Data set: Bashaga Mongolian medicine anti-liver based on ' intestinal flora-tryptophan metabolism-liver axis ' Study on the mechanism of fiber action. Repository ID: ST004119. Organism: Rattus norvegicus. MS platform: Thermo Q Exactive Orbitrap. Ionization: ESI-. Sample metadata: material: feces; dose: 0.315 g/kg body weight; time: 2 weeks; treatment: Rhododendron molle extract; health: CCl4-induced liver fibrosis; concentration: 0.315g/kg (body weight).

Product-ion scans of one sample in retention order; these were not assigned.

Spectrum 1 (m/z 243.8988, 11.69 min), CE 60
pic 61.987 / 100

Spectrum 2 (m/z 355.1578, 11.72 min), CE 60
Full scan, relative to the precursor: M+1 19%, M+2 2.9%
pic 61.987 / 3, pic 99.924 / 72, pic 100.925 / 5, pic 100.933 / 4, pic 115.919 / 16, pic 116.927 / 100, pic 136.081 / 3

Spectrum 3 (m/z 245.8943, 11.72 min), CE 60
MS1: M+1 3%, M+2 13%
pic 61.987 / 100

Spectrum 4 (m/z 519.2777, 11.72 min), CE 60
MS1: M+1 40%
pic 59.070 / 16, pic 99.924 / 100, pic 115.919 / 34, pic 209.106 / 16, pic 227.992 / 15, pic 389.389 / 15

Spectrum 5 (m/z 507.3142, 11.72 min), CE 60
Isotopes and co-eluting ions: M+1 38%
pic 79.956 / 12, pic 96.959 / 100, pic 151.143 / 7, pic 173.031 / 9, pic 237.896 / 8, pic 358.964 / 10

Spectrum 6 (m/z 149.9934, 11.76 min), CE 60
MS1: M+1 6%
pic 61.987 / 31, pic 63.922 / 11, pic 63.991 / 21, pic 82.096 / 12, pic 118.898 / 100

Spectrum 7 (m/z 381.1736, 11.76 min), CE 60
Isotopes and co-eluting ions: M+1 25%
pic 99.924 / 90, pic 100.925 / 5, pic 100.932 / 3, pic 115.919 / 15, pic 116.927 / 100

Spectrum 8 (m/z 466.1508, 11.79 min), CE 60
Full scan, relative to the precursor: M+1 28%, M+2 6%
pic 61.987 / 8, pic 96.959 / 44, pic 99.924 / 83, pic 115.919 / 25, pic 116.927 / 100, pic 117.927 / 4

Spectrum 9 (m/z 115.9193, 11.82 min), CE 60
pic 99.924 / 100, pic 100.925 / 8, pic 115.919 / 12

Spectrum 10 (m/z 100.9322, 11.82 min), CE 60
pic 83.929 / 8, pic 100.932 / 100

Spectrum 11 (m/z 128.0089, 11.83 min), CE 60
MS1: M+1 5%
pic 57.170 / 17, pic 89.412 / 17, pic 92.343 / 100, pic 99.924 / 33

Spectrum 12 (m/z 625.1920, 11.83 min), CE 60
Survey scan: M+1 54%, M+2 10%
pic 61.987 / 9, pic 90.942 / 3, pic 99.924 / 100, pic 122.022 / 4, pic 179.163 / 4, pic 186.833 / 4, pic 307.182 / 5, pic 470.014 / 4, pic 495.054 / 4, pic 620.474 / 5
